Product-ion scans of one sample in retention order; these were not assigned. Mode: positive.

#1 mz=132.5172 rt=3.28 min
62.9286 100
64.9268 49
65.0388 11
67.0537 22
68.0506 7
69.0339 11
69.0696 14
70.0643 9
71.0500 11
72.9363 6
73.0274 9
77.0383 29
79.0537 19
81.0699 17
87.0432 10
89.0594 17
90.9757 14
91.0532 22
93.0692 9
95.0844 11
97.0656 7
105.0702 14
106.0655 7
107.0844 11
109.0995 8
119.0843 9
123.0819 8
128.0605 6

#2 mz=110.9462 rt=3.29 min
62.9285 100
64.9265 46
65.0381 14
67.0536 21
69.0696 8
70.0651 7
71.0480 7
72.9363 7
73.0288 6
73.0640 5
77.0377 25
78.0398 7
79.0539 17
80.0498 7
81.0692 13
84.0795 6
87.0424 10
89.0587 19
90.9760 10
91.0535 24
92.0505 5
93.0692 16
94.0644 5
95.0845 7
102.0909 9
105.0681 10
107.0848 8
109.0996 6

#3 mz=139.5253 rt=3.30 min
62.9285 100
64.9268 47
65.0383 14
67.0531 19
69.0695 12
70.0648 9
71.0496 11
72.9364 8
73.0278 15
77.0385 35
79.0543 23
81.0696 14
83.0482 9
87.0443 13
89.0591 27
90.9760 9
91.0540 27
93.0689 14
95.0848 7
97.0639 6
101.0609 10
102.0917 9
105.0692 11
115.0529 8
123.0787 10
123.1167 7
124.1137 7
129.0682 8

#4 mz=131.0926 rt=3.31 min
62.9287 100
64.9269 45
65.0383 7
67.0538 19
69.0330 7
69.0695 8
70.0649 9
71.0485 10
73.0280 8
77.0382 26
79.0539 16
80.0534 8
81.0698 21
83.0483 7
84.0797 8
87.0430 17
89.0592 27
90.9763 7
91.0537 26
93.0692 9
94.0661 6
95.0842 8
97.0650 9
105.0687 11
107.0486 6
107.0840 6
123.0790 10
123.1153 7

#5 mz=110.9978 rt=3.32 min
62.9288 100
63.0228 5
64.9268 44
65.0378 11
67.0535 23
69.0327 5
69.0699 10
70.0660 9
71.0478 9
73.0283 13
77.0379 32
79.0545 21
80.0532 6
81.0691 14
84.9590 6
86.0965 5
87.0431 6
89.0589 20
90.9756 10
91.0540 18
93.0690 9
95.0476 6
95.0853 10
97.0645 7
102.0906 6
105.0689 11
108.0788 5
109.0997 5

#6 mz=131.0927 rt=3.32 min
62.9286 100
64.9269 43
65.0379 9
67.0539 17
67.9340 7
69.0702 7
70.0654 6
71.0486 16
72.9364 7
73.0281 8
77.0379 30
79.0537 19
80.0540 8
81.0699 13
84.0800 5
87.0430 10
89.0593 16
91.0537 22
93.0677 6
94.0655 8
95.0851 7
97.0650 6
102.0909 6
105.0687 8
107.0853 7
108.0817 7
123.0795 7
123.1152 5

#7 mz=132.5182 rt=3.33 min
62.9287 100
64.9266 34
65.0383 10
67.0536 18
69.0698 9
70.0652 8
71.0494 9
73.0283 16
77.0380 31
79.0534 20
81.0687 15
83.0847 7
84.0810 7
87.0434 15
89.0591 24
90.9762 8
91.0540 22
93.0691 12
95.0850 8
97.0646 10
99.0425 8
102.0914 8
107.0838 7
109.0986 7
119.0846 7
121.0992 7
123.0799 8
129.0690 7

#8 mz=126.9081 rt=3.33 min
62.9227 100
64.9204 39
65.0324 9
67.0473 16
69.0633 12
70.0593 8
71.0419 10
72.9294 8
73.0215 11
77.0309 23
79.0463 17
80.0453 10
81.0618 17
87.0346 6
89.0512 24
90.9676 10
91.0457 25
93.0609 6
95.0396 5
95.0759 14
102.0805 7
105.0605 10
106.0560 6
109.0534 6
120.0694 5
121.0893 7
123.0687 7
123.1047 6

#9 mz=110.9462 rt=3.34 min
62.9287 100
64.9269 38
65.0380 11
67.0536 20
69.0334 5
69.0684 9
70.0639 6
71.0480 12
71.9296 5
72.9366 6
73.0272 5
77.0381 28
79.0543 15
81.0690 15
83.0488 6
83.0836 5
84.0801 7
87.0439 11
89.0591 22
90.9758 10
91.0537 19
93.0682 8
95.0846 9
97.0626 5
105.0689 8
106.0673 6
107.0835 7
109.0660 5

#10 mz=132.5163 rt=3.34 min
62.9285 100
64.9267 40
65.0376 13
67.0536 22
69.0687 12
70.0648 8
71.0487 10
73.0283 12
77.0381 28
79.0536 25
80.0509 7
81.0701 17
84.0810 7
84.9596 6
87.0430 12
89.0595 20
90.9760 7
91.0531 18
93.0687 10
94.0651 9
95.0850 12
101.0582 7
105.0677 6
113.0592 6
115.0523 8
119.0840 9
123.0801 7
123.1158 7

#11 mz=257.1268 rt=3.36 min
62.9284 100
64.9268 42
65.0378 10
67.0543 19
69.0332 6
69.0699 11
70.0651 7
71.0485 14
73.0279 7
77.0382 34
79.0538 24
80.0537 6
81.0693 13
84.0814 6
87.0440 9
89.0589 23
90.9757 9
91.0536 21
93.0695 8
95.0845 10
97.0637 8
102.0908 7
105.0698 10
107.0837 10
109.1012 6
123.0793 11
123.1152 8
158.9636 6

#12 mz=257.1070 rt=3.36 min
62.9232 100
64.9208 42
65.0322 12
67.0479 23
69.0271 6
69.0627 7
70.0584 10
71.0416 11
73.0209 8
77.0314 30
79.0466 23
81.0617 18
83.0419 7
84.0725 11
87.0352 16
89.0520 23
90.9678 7
91.0458 22
93.0610 12
95.0758 10
97.0561 7
99.0348 7
102.0812 12
119.0747 10
121.0876 6
123.0691 9
123.1057 8
133.0730 15

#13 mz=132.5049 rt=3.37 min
62.9233 100
64.9210 42
65.0322 15
67.0477 20
69.0633 8
70.0587 10
71.0429 9
72.9295 7
73.0216 8
77.0314 27
79.0465 14
80.0449 7
81.0627 21
82.0568 6
83.0782 7
85.0570 5
87.0360 15
89.0513 18
90.9675 8
91.0459 19
93.0604 9
95.0759 11
97.0565 6
105.0586 8
107.0752 7
109.0556 7
119.0744 7
123.0690 10

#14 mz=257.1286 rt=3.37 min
62.9287 100
64.9268 42
65.0377 12
67.0543 17
69.0327 6
69.0695 9
70.0645 6
71.0482 12
72.9364 10
73.0274 10
77.0383 29
79.0537 13
80.0537 6
81.0695 14
84.0802 7
87.0424 9
89.0590 15
90.9757 9
91.0533 16
93.0692 10
95.0850 8
105.0690 9
107.0473 6
109.0645 8
115.0520 6
123.0786 8
130.0646 5
159.0635 6

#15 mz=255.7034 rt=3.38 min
62.9285 100
64.9268 41
65.0375 13
67.0537 20
69.0699 11
70.0653 9
71.0496 13
72.0808 7
72.9364 9
73.0281 8
77.0378 23
79.0540 15
81.0689 17
84.0802 7
87.0431 10
89.0589 21
90.9764 8
91.0533 23
93.0693 16
95.0848 11
102.0907 9
105.0680 9
107.0848 9
109.1014 7
115.0536 8
123.0801 9
123.1159 6
133.0853 7

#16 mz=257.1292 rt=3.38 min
62.9288 100
64.9270 43
65.0380 11
67.0539 17
69.0703 7
71.0483 12
71.0857 6
73.0287 10
77.0382 35
79.0541 16
81.0694 20
84.0798 7
87.0432 13
89.0588 24
90.9753 11
91.0538 21
93.0679 7
95.0844 10
102.0901 7
105.0687 10
107.0842 9
115.0538 6
119.0844 10
123.0803 9
123.1161 6
133.0845 7
155.0689 7
190.9121 6

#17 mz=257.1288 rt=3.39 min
62.9287 100
64.9264 38
65.0376 8
67.0538 16
69.0322 6
69.0698 8
70.0641 9
71.0483 14
72.9362 9
73.0279 10
77.0386 27
79.0536 14
81.0691 11
83.0852 6
87.0435 9
89.0582 18
90.9765 7
91.0530 15
93.0687 8
94.0653 5
95.0841 10
105.0689 12
107.0842 7
111.0791 5
119.0851 5
123.0795 11
123.1164 7
202.1052 5

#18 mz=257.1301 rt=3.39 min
62.9288 100
64.9269 52
65.0376 10
67.0538 19
69.0695 10
70.0648 9
71.0491 9
73.0278 11
77.0379 30
79.0543 18
80.0519 7
81.0691 15
89.0588 20
90.9765 10
91.0534 22
93.0692 7
95.0502 5
95.0839 11
105.0691 16
107.0849 12
117.0687 6
119.0845 6
120.0786 6
123.0811 10
123.1162 9
128.0613 8
133.0853 8
146.0954 6

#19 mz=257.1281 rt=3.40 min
62.9286 100
64.9267 36
65.0384 7
67.0534 22
69.0695 10
71.0484 12
72.9362 7
73.0276 11
77.0379 33
79.0535 21
80.0517 7
81.0696 22
84.0794 7
87.0429 7
89.0590 22
90.9753 7
91.0539 23
93.0694 11
95.0503 6
95.0853 12
99.0439 7
101.0579 7
105.0682 8
107.0845 8
119.0843 10
123.0798 15
123.1140 9
133.0858 7

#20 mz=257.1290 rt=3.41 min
62.9287 100
64.9264 37
65.0384 8
67.0537 23
69.0689 7
70.0649 10
71.0487 11
73.0284 6
77.0376 30
79.0539 14
80.0529 7
81.0686 16
83.0488 6
83.0850 8
87.0436 11
89.0595 25
90.9756 12
91.0536 21
93.0693 9
94.0650 8
95.0849 9
99.0429 8
102.0902 7
105.0690 8
115.0527 7
123.0798 8
123.1156 7
133.0847 6

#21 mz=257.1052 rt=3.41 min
62.9229 100
64.9210 47
65.0319 8
67.0472 19
69.0630 13
70.0582 7
71.0413 12
73.0211 12
77.0317 34
79.0469 25
80.0413 7
81.0618 13
83.0413 6
84.0738 7
87.0353 13
89.0510 20
90.9683 9
91.0454 19
93.0605 8
95.0763 11
97.0562 7
103.0426 6
105.0595 6
107.0760 8
109.0551 6
115.0429 7
119.0739 11
123.0699 11

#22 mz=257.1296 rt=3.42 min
62.9286 100
64.9269 45
65.0377 8
67.0539 17
69.0689 13
71.0488 10
73.0276 6
73.0637 5
77.0380 31
79.0535 18
80.0512 7
81.0690 13
83.0854 6
87.0437 10
89.0599 16
90.9756 5
91.0534 16
93.0694 11
95.0848 10
102.0898 9
105.0688 11
107.0836 6
119.0845 6
123.0800 9
123.1154 5
124.0801 5
133.0857 6
133.0976 6

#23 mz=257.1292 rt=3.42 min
62.9286 100
64.9262 45
65.0380 13
67.0539 17
69.0697 9
70.0638 10
71.0487 15
73.0276 12
77.0379 30
79.0540 20
81.0689 19
87.0430 15
89.0593 19
90.9757 9
91.0534 19
93.0692 10
94.0643 8
95.0847 12
97.0654 8
98.9836 7
105.0685 14
106.0651 7
107.0851 13
119.0850 12
121.0982 8
123.0801 10
123.1155 8
133.0837 7

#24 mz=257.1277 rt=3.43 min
62.9287 100
64.9269 47
65.0378 16
67.0533 24
69.0701 11
70.0652 10
71.0471 9
71.0853 7
73.0275 8
77.0385 36
79.0537 24
80.0522 9
81.0692 18
84.0803 7
84.9583 7
87.0435 10
89.0594 23
90.9764 10
91.0532 21
93.0678 12
95.0856 9
97.0639 8
98.9842 9
105.0693 16
119.0838 9
123.1169 9
128.0610 7
133.0848 10

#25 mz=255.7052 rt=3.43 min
62.9286 100
64.9270 40
65.0377 11
67.0536 15
69.0699 16
70.0661 8
71.0491 11
71.0854 6
73.0282 10
73.0639 6
77.0382 24
79.0537 15
80.0508 7
81.0697 21
83.0485 10
87.0430 13
89.0592 20
90.9765 10
91.0538 20
93.0687 9
94.0655 7
95.0842 8
98.9837 6
105.0683 7
115.0519 5
119.0833 6
123.0798 7
133.0839 5

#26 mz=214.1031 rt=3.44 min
62.9286 100
64.9267 35
65.0382 9
67.0536 21
69.0696 9
71.0490 10
72.9368 7
73.0283 8
77.0383 29
79.0538 12
80.0519 6
81.0696 17
87.0437 12
89.0589 23
90.9759 8
91.0534 18
93.0687 8
95.0516 6
95.0848 6
98.9831 6
105.0700 9
107.0847 7
109.1010 8
115.0529 5
123.0807 8
123.1157 6
124.1124 6
133.0856 7

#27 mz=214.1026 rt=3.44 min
62.9286 100
64.9268 42
65.0377 12
67.0537 16
69.0692 9
70.0640 7
71.0489 11
72.9367 6
73.0276 9
77.0382 26
79.0539 13
81.0688 22
87.0434 9
89.0591 22
90.9754 8
91.0536 21
93.0685 10
94.0649 5
95.0852 11
97.0634 7
102.0913 7
105.0691 9
107.0847 9
119.0853 6
123.0799 8
123.1148 10
133.0844 11
133.0968 5

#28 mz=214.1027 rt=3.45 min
62.9285 100
64.9268 50
65.0378 9
67.0533 22
69.0690 14
70.0651 7
71.0483 15
73.0277 9
77.0378 31
79.0542 18
80.0527 7
81.0695 16
87.0427 16
89.0593 27
90.9756 12
91.0539 23
93.0694 11
95.0848 10
98.9834 6
102.0909 8
105.0690 8
106.0644 8
107.0478 7
107.0855 9
123.0804 7
123.1162 8
124.1123 6
190.9115 6

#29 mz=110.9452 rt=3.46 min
62.9286 100
64.9268 51
65.0382 7
67.0540 19
69.0689 9
70.0641 7
71.0480 9
72.9358 8
73.0284 9
77.0382 29
79.0536 14
80.0537 8
81.0696 20
83.0835 5
87.0435 12
89.0595 21
90.9759 5
91.0530 20
93.0573 6
93.0686 10
94.0651 5
95.0844 12
97.0639 9
98.9842 6
102.0897 7
105.0691 9
107.0841 7
109.0998 5

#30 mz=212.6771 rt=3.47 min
62.9285 100
64.9271 44
67.0541 19
69.0332 6
69.0698 9
70.0649 9
71.0488 9
73.0285 8
77.0378 25
79.0540 21
80.0540 8
80.9729 7
81.0694 16
85.0641 6
87.0445 12
89.0595 23
90.9759 13
91.0538 28
93.0695 11
95.0844 12
98.9843 7
105.0694 10
107.0483 7
115.0531 7
121.0963 7
123.0801 10
123.1159 6
133.0869 8

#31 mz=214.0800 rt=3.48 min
62.9222 100
64.9203 47
65.0319 8
67.0473 16
69.0269 8
69.0625 8
71.0422 9
71.0777 7
72.9289 6
73.0213 7
77.0310 34
79.0463 17
80.0430 9
81.0607 16
84.0723 7
87.0352 9
89.0497 21
90.9668 10
91.0450 24
93.0459 7
93.0597 11
95.0747 9
97.0556 6
98.9733 6
105.0576 9
107.0750 7
109.0551 7
119.0724 7

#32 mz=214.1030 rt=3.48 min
62.9286 100
64.9266 39
65.0381 10
67.0536 23
69.0690 14
70.0647 11
71.0497 10
72.9365 7
73.0284 10
77.0380 24
79.0540 17
81.0697 17
83.0849 8
84.0804 8
87.0442 11
89.0592 20
90.9763 12
91.0536 25
93.0689 11
95.0843 10
101.0591 8
105.0696 10
107.0476 6
107.0836 7
119.0850 7
121.0998 6
123.0794 11
123.1147 8

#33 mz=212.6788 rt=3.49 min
62.9287 100
64.9267 41
65.0382 11
67.0543 15
69.0693 10
70.0659 8
71.0489 10
73.0277 12
77.0378 20
79.0537 16
81.0688 15
83.0839 6
87.0443 12
89.0594 17
90.9754 7
91.0549 23
93.0691 11
95.0844 11
97.0643 6
98.9834 7
102.0902 6
105.0693 9
107.0827 8
109.0638 7
119.0848 6
123.0791 9
123.1148 6
133.0854 7

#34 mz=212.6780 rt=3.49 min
62.9285 100
64.9266 44
65.0381 12
67.0540 18
69.0700 12
71.0493 10
73.0272 10
77.0381 22
79.0535 17
80.0544 11
81.0690 25
84.9589 6
85.0643 6
87.0437 15
89.0592 22
90.9762 9
91.0538 20
93.0679 8
95.0844 12
101.0585 5
105.0688 7
106.0635 6
107.0843 9
109.0625 7
119.0858 6
123.0795 5
123.1159 7
133.0857 6

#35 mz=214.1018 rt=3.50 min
62.9288 100
64.9266 44
65.0381 9
67.0536 23
69.0329 8
69.0698 10
71.0479 7
71.0853 7
73.0279 10
77.0378 29
79.0540 21
80.0520 9
81.0694 17
84.0802 7
87.0440 14
89.0590 18
90.9755 11
91.0540 23
93.0698 11
95.0849 8
98.9823 7
102.0902 6
105.0692 7
119.0838 8
123.0799 9
133.0860 9
135.0780 6
159.0639 8

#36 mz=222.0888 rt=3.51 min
62.9286 100
64.9266 44
65.0377 13
67.0542 21
69.0329 10
69.0696 16
70.0655 9
71.0482 12
73.0282 11
77.0380 34
79.0536 18
80.0510 10
81.0697 23
87.0433 13
89.0594 21
90.9761 11
91.0538 20
93.0687 16
95.0857 10
98.9835 10
99.0437 9
105.0696 13
107.0492 8
109.0995 7
119.0846 7
121.1000 7
123.0792 10
133.0853 6

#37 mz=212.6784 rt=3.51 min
62.9286 100
64.9266 51
65.0378 10
67.0546 26
69.0695 12
70.0655 10
71.0481 11
72.9368 6
73.0279 9
77.0381 32
79.0537 17
80.0499 7
81.0688 19
87.0428 8
89.0594 23
90.9754 9
91.0540 25
93.0683 15
95.0843 7
98.9836 6
105.0687 8
107.0847 7
109.0654 6
109.1008 6
119.0875 7
123.0804 8
123.1156 8
133.0871 6

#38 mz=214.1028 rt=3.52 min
62.9287 100
64.9266 39
65.0378 8
67.0543 23
69.0695 13
70.0652 12
71.0486 9
71.0844 6
73.0284 10
77.0378 29
79.0534 22
80.0500 6
80.9733 7
81.0701 15
83.0852 9
87.0438 11
89.0594 19
90.9759 15
91.0534 23
93.0698 12
95.0841 9
105.0683 7
107.0484 6
107.0834 7
109.1011 6
119.0836 6
123.0804 8
133.0836 6

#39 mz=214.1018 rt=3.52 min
62.9285 100
64.9267 38
65.0387 13
67.0537 17
69.0693 12
70.0648 8
71.0478 10
71.0858 7
73.0273 10
77.0379 25
79.0539 16
80.0518 8
81.0691 19
87.0441 8
89.0593 28
90.9751 10
91.0541 22
93.0689 8
95.0842 12
97.0643 6
98.9831 9
99.0443 6
102.0897 7
105.0695 12
107.0498 7
109.0659 6
119.0842 9
123.0784 9

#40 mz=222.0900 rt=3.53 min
62.9288 100
64.9268 39
65.0385 10
67.0537 17
69.0703 11
70.0650 11
71.0486 10
73.0277 15
77.0383 35
79.0536 19
80.9731 7
81.0694 22
84.0798 8
87.0435 14
89.0591 25
90.9747 10
91.0538 18
93.0687 13
95.0847 11
97.0643 8
98.9840 7
102.0908 10
105.0690 14
109.0645 7
119.0849 6
123.0801 7
131.0717 7
133.0840 7

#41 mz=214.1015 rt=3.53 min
62.9286 100
64.9267 52
65.0374 14
67.0543 21
69.0334 6
69.0692 11
70.0649 11
71.0490 13
73.0282 9
77.0381 26
79.0535 18
80.9732 7
81.0693 20
87.0433 12
89.0590 23
90.9758 8
91.0534 20
93.0685 13
95.0849 10
97.0632 7
98.9821 9
101.0596 8
105.0694 9
107.0850 6
115.0526 6
123.0804 8
131.0733 6
133.0840 7

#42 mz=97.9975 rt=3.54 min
62.9227 100
64.9207 41
65.0316 11
67.0476 21
69.0626 14
70.0581 5
71.0422 11
72.9294 5
73.0207 13
73.0571 5
77.0312 27
79.0466 20
80.0446 6
80.9661 6
81.0617 17
83.0777 8
84.0715 4
84.9514 5
87.0354 13
89.0508 20
90.9668 5
91.0454 19
93.0596 9
95.0764 9

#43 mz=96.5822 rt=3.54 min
62.9285 100
64.9265 43
65.0380 12
67.0534 26
68.0511 5
69.0316 4
69.0687 9
70.0649 6
71.0484 13
73.0282 10
77.0377 33
79.0535 18
80.0510 7
80.9734 7
81.0692 17
82.0644 7
83.0493 4
87.0432 12
88.0751 5
89.0583 24
90.9764 8
91.0538 23
93.0687 8
95.0488 5

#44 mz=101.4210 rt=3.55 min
62.9286 100
64.9266 42
65.0382 9
67.0536 21
69.0338 5
69.0695 11
70.0646 13
71.0486 14
72.9361 8
73.0280 14
77.0381 25
79.0537 18
80.0520 8
81.0695 18
82.0649 7
83.0495 6
83.0854 4
84.0803 8
87.0431 10
89.0598 21
90.9765 12
91.0536 25
93.0565 5
93.0684 9
94.0649 5
95.0848 8
97.0651 7
98.9839 6

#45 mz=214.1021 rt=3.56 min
62.9284 100
64.9269 54
65.0378 10
67.0535 26
69.0325 7
69.0700 12
70.0642 9
71.0487 10
72.9367 9
73.0278 11
77.0380 34
79.0542 15
80.0513 9
81.0692 15
83.0848 7
87.0430 12
89.0589 20
90.9762 12
91.0531 21
93.0697 17
95.0854 13
98.9829 9
105.0698 8
107.0843 7
109.1002 8
121.0998 8
123.0789 10
133.0860 7

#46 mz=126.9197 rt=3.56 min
62.9287 100
64.9269 36
65.0382 14
67.0536 20
69.0692 10
70.0654 5
71.0483 11
73.0281 11
73.0648 5
77.0379 26
79.0541 17
80.0513 6
80.9720 7
81.0695 19
84.0803 7
87.0432 9
89.0596 21
90.9750 8
91.0533 22
93.0700 11
95.0845 10
98.9833 6
102.0907 7
105.0694 8
107.0845 6
115.0530 7
121.1001 6
123.0796 9

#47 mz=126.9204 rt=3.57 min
62.9285 100
64.9266 41
65.0384 9
67.0540 21
69.0693 11
70.0636 7
71.0488 10
72.9360 7
73.0276 8
77.0380 31
79.0535 18
80.0502 8
80.9730 7
81.0689 14
83.0492 7
84.0816 6
87.0430 14
89.0596 22
90.9767 10
91.0539 25
93.0688 10
95.0842 12
102.0906 6
105.0698 9
106.0653 6
107.0857 6
119.0839 7
123.0801 7

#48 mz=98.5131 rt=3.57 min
62.9286 100
64.9268 36
65.0385 13
67.0545 18
69.0327 4
69.0695 9
70.0650 9
71.0478 5
71.0855 4
72.9360 5
73.0279 11
73.0637 6
77.0384 24
79.0535 18
80.0521 6
80.9733 6
81.0690 12
83.0849 4
84.0800 4
87.0438 10
89.0598 23
90.9750 11
91.0529 15
93.0692 13
94.0638 6
95.0492 4
95.0846 9

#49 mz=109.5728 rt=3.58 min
60.0810 7
62.9286 100
64.9266 48
65.0388 8
67.0536 26
69.0687 11
70.0654 8
71.0487 13
72.9363 6
73.0283 12
77.0381 39
79.0538 18
80.0517 9
81.0690 20
83.0858 7
87.0429 13
89.0589 23
90.9759 8
91.0537 19
93.0695 12
94.0653 6
95.0846 9
97.0634 6
98.9834 10
99.0423 8
105.0694 10
107.0490 9
107.0843 6

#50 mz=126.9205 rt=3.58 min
62.9286 100
64.9265 42
65.0386 8
67.0539 20
69.0332 9
69.0698 12
70.0646 10
71.0483 14
73.0281 7
77.0374 24
79.0533 16
80.9730 7
81.0701 13
84.0802 7
87.0436 12
89.0591 29
90.9756 6
91.0530 25
93.0692 10
95.0849 14
97.0640 8
98.9834 11
105.0696 10
107.0839 9
113.0579 6
119.0834 8
123.0810 10
123.1159 6

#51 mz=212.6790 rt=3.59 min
62.9284 100
64.9264 41
65.0379 9
67.0538 26
68.0503 6
69.0316 7
69.0690 15
70.0647 6
71.0489 10
73.0276 18
77.0379 36
79.0536 15
81.0686 13
84.0806 10
87.0432 14
89.0592 25
90.9750 6
91.0543 16
93.0695 10
94.0655 9
95.0841 12
98.9843 11
99.0440 7
101.0592 6
102.0905 11
105.0687 9
123.0796 11
133.0850 11

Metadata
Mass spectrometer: 6540 Q-TOF LC/MS
Preparation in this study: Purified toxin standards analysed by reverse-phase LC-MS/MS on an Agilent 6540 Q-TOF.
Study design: Each run is a single purified toxin, so there are no biological comparison groups.
Material: azaspiracid AZA-6
Run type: standard
Project: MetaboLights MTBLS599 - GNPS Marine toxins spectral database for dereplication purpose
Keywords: GNPS Metabolomics MetaboLights
